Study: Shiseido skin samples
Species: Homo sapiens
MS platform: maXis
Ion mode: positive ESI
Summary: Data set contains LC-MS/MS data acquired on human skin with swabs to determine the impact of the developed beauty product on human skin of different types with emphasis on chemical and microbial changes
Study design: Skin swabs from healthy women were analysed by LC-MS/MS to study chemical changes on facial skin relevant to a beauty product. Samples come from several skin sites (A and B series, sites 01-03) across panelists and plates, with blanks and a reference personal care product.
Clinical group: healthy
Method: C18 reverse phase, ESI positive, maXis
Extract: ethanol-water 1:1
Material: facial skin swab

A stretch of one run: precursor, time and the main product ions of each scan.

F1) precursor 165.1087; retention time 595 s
strong (>30%): 124.086 148.084 123.087
medium (5-30%): 111.885

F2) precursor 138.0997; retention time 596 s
strong (>30%): 138.101
medium (5-30%): 121.077

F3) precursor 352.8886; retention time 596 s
strong (>30%): 216.921 90.974 218.917 240.912 226.948
medium (5-30%): 214.056

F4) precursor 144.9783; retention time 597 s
strong (>30%): 121.965 144.981
medium (5-30%): 131.960 103.952

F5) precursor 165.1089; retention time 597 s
strong (>30%): 165.112
medium (5-30%): 148.088 125.083 123.090 107.060
weak (<5%): 84.060 124.083 124.072 149.103 149.092 147.059 132.958

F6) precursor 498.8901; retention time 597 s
strong (>30%): 226.951 362.924
medium (5-30%): 295.939 158.962 490.743 109.075 468.825 230.929 454.867 497.296 227.960 90.979 133.082 378.847 446.869 227.989 496.848 290.107 363.929 434.893 294.941 358.790 228.959 474.171
weak (<5%): 227.210 341.877 495.829 414.743 275.708

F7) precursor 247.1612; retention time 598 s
strong (>30%): 124.085 247.165
medium (5-30%): 206.144 148.092 230.188 232.907 186.864 152.117 124.126 125.090 188.090 116.971 163.095 165.115 217.071 125.070 206.869
weak (<5%): 150.186 244.160

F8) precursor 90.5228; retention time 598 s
strong (>30%): 88.022 79.018
medium (5-30%): 85.898 88.054

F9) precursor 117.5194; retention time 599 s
strong (>30%): 103.940 100.045 101.015

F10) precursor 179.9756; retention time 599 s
strong (>30%): 179.979 161.969
medium (5-30%): 132.966 115.961 114.953 146.980 162.009 150.971 126.961 145.946 98.967 158.952 143.957 105.957 134.001 139.947 154.973 157.968 148.958 133.973 155.974 116.974 156.948 143.995
weak (<5%): 125.959

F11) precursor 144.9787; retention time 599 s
strong (>30%): 84.959
medium (5-30%): 102.968 121.963 125.982 102.067 85.007 125.959 84.983 112.956 138.992 128.018 120.982 135.968
weak (<5%): 115.966 126.990

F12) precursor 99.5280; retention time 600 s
strong (>30%): 88.022 79.017 97.026 87.003 97.009
medium (5-30%): 96.009 90.020 90.947 88.999 92.946
weak (<5%): 93.127

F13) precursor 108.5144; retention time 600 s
strong (>30%): 87.003 98.012 90.948
medium (5-30%): 89.964 77.996 86.007 95.012 96.008 88.021
weak (<5%): 99.964 78.017 100.127
